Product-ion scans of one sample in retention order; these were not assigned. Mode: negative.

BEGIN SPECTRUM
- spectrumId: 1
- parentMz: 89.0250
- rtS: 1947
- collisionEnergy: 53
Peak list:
[55.601, 12], [56.651, 8], [59.538, 12],
[61.573, 10], [61.813, 9], [68.771, 10],
[89.025, 100]
END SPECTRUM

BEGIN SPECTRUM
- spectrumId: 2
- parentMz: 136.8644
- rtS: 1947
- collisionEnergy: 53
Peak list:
[56.058, 12], [65.999, 21], [79.958, 26],
[91.991, 28], [136.864, 100]
END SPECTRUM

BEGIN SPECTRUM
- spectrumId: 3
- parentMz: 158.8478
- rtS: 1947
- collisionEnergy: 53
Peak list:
[68.996, 84], [91.990, 100], [91.995, 55],
[147.027, 45], [158.848, 69]
END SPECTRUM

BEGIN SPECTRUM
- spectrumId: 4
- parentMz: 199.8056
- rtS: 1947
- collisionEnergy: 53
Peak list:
[61.988, 100], [91.989, 83], [91.994, 85],
[130.861, 70], [161.024, 69], [162.841, 65],
[164.838, 78]
END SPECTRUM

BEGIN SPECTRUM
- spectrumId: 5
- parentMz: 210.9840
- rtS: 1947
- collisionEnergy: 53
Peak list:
[68.996, 92], [75.056, 41], [78.069, 41],
[91.991, 100], [125.018, 41]
END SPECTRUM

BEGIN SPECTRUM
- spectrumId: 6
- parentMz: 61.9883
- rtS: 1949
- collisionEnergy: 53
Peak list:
[61.988, 100]
END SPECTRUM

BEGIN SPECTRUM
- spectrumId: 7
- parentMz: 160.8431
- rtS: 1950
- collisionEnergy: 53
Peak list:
[53.501, 3], [55.535, 3], [55.877, 3],
[85.073, 3], [108.851, 4], [160.843, 100]
END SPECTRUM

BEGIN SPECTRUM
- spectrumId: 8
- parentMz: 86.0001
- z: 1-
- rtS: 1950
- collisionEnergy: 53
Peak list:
[53.268, 4], [60.648, 4], [79.586, 5],
[80.767, 4], [84.112, 4], [86.000, 100]
END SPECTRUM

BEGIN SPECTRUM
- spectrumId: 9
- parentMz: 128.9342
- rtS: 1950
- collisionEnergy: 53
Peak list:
[55.751, 11], [56.671, 10], [62.490, 12],
[80.100, 12], [84.944, 100], [114.165, 13]
END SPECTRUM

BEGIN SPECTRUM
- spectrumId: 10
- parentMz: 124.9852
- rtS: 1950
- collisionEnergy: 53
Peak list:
[53.066, 2], [61.988, 100], [91.991, 3],
[96.961, 18]
END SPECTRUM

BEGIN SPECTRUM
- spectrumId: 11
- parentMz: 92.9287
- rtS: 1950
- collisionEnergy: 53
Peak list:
[64.007, 23], [65.015, 100], [65.999, 30],
[92.929, 58]
END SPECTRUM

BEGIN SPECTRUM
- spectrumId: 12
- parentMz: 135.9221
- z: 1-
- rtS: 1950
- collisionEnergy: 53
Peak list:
[61.988, 100], [69.957, 6], [91.993, 7],
[99.135, 6], [109.105, 8]
END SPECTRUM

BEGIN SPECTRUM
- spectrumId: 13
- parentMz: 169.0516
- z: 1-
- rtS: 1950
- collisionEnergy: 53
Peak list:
[83.014, 68], [85.030, 64], [91.988, 63],
[91.993, 100], [107.052, 42], [148.878, 45]
END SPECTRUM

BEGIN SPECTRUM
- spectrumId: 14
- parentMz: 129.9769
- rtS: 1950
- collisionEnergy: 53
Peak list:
[51.914, 7], [61.988, 100], [72.087, 9],
[91.993, 13]
END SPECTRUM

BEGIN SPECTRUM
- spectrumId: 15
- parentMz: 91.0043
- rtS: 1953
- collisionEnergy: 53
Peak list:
[50.898, 83], [63.109, 100], [82.307, 99]
END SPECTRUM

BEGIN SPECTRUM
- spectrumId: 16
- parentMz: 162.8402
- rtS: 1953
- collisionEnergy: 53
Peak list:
[61.988, 100], [70.003, 2], [91.991, 5],
[118.994, 3], [128.064, 2], [162.840, 53]
END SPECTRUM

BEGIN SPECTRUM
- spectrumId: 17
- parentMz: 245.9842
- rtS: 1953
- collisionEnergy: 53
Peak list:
[61.988, 100]
END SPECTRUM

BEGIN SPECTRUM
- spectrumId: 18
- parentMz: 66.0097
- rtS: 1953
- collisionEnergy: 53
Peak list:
[62.952, 1], [66.010, 100]
END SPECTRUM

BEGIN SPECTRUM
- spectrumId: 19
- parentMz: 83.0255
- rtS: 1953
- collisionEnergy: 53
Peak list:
[51.779, 6], [52.342, 7], [55.175, 6],
[60.641, 8], [62.136, 7], [62.675, 8],
[75.696, 8], [83.026, 100]
END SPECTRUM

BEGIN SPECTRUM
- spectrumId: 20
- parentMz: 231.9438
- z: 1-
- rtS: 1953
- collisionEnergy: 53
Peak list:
[51.634, 3], [61.988, 100], [86.824, 4],
[99.927, 10], [155.154, 4], [180.278, 5],
[212.748, 6]
END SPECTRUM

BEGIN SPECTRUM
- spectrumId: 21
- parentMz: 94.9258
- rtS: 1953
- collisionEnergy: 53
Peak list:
[51.440, 49], [53.376, 51], [64.433, 50],
[67.221, 51], [80.321, 58], [91.990, 56],
[94.926, 100]
END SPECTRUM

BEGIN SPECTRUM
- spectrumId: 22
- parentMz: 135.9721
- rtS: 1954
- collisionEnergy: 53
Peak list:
[61.988, 100], [65.014, 6], [91.993, 6],
[135.972, 17]
END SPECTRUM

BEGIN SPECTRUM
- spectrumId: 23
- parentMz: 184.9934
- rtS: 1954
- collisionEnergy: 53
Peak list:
[68.996, 100], [73.902, 14], [74.948, 15],
[91.991, 30], [114.991, 24], [178.881, 17]
END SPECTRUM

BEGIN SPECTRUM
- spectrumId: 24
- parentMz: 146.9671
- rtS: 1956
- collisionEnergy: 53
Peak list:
[61.988, 100]
END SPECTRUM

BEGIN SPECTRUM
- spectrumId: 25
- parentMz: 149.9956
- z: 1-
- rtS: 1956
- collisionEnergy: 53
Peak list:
[60.964, 13], [87.042, 13], [94.032, 15],
[97.990, 16], [103.049, 13], [106.006, 74],
[149.996, 100]
END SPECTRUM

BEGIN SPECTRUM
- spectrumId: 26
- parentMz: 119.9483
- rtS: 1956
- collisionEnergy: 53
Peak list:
[61.988, 100]
END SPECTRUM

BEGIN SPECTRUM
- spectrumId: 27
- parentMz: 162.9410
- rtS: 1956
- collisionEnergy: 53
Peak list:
[61.988, 100], [72.921, 2], [91.989, 4],
[91.994, 3], [118.994, 3]
END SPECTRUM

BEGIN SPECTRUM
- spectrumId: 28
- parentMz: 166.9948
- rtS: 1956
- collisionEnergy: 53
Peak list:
[58.996, 9], [68.996, 100], [91.988, 12],
[91.993, 25], [164.983, 15]
END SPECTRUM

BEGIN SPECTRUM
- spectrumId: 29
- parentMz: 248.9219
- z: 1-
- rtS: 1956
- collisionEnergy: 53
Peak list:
[61.989, 23], [85.042, 17], [91.989, 23],
[99.927, 100]
END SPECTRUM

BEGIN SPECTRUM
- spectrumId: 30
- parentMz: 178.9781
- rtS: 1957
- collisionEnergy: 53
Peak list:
[61.946, 11], [84.991, 100], [91.989, 18],
[91.994, 19]
END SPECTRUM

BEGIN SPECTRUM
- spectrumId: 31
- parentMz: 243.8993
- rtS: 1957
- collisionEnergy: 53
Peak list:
[53.114, 9], [56.471, 10], [56.675, 9],
[60.154, 8], [61.988, 100], [72.202, 10],
[75.082, 9], [92.609, 10], [102.283, 10],
[106.045, 11], [109.723, 10]
END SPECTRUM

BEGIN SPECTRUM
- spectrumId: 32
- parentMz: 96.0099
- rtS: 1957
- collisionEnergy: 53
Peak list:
[50.003, 72], [68.014, 100], [96.010, 38]
END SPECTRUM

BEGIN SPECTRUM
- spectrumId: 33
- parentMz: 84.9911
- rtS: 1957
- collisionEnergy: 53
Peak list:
[54.179, 35], [61.060, 32], [84.991, 100]
END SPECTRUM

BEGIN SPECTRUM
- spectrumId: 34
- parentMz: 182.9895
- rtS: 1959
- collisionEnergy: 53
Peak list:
[68.996, 100], [112.987, 27]
END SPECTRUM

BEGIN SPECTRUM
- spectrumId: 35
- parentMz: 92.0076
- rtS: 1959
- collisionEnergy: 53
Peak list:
[57.275, 77], [73.828, 86], [73.858, 100]
END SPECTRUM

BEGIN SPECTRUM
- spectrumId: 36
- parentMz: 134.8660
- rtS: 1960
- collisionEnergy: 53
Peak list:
[53.984, 5], [65.014, 12], [75.065, 7],
[91.987, 8], [91.992, 12], [92.026, 27],
[99.927, 7], [113.908, 7], [127.977, 9],
[133.124, 7], [134.867, 100]
END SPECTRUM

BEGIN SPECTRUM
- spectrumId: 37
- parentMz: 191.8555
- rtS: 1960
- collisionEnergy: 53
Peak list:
[61.988, 100], [76.016, 11], [91.991, 12],
[92.999, 24], [123.120, 11], [145.864, 26],
[163.874, 18], [191.858, 12]
END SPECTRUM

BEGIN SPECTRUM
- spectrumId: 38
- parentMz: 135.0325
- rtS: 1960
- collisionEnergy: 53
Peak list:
[60.976, 25], [65.015, 46], [74.906, 24],
[92.026, 100], [99.927, 48], [135.033, 91]
END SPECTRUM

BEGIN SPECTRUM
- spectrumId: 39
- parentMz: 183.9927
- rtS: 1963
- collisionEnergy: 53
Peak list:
[63.883, 2], [68.996, 100], [69.999, 46],
[91.990, 3], [112.987, 8], [113.990, 20],
[137.923, 3]
END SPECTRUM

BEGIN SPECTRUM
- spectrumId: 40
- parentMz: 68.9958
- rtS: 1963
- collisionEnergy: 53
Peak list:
[52.205, 100], [61.039, 87], [66.078, 86]
END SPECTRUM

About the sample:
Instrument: Thermo Q Exactive Orbitrap
Preparation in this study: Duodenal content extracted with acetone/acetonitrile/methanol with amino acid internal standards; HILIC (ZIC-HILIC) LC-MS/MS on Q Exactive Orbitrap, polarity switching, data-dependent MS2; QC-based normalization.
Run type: pooled QC
Sample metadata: material: Duodenum; sample source: Quality Control; chromatography: HILIC; Merck SeQuant ZIC-HILIC (150 x 2.1 mm, 5 µm)
Project: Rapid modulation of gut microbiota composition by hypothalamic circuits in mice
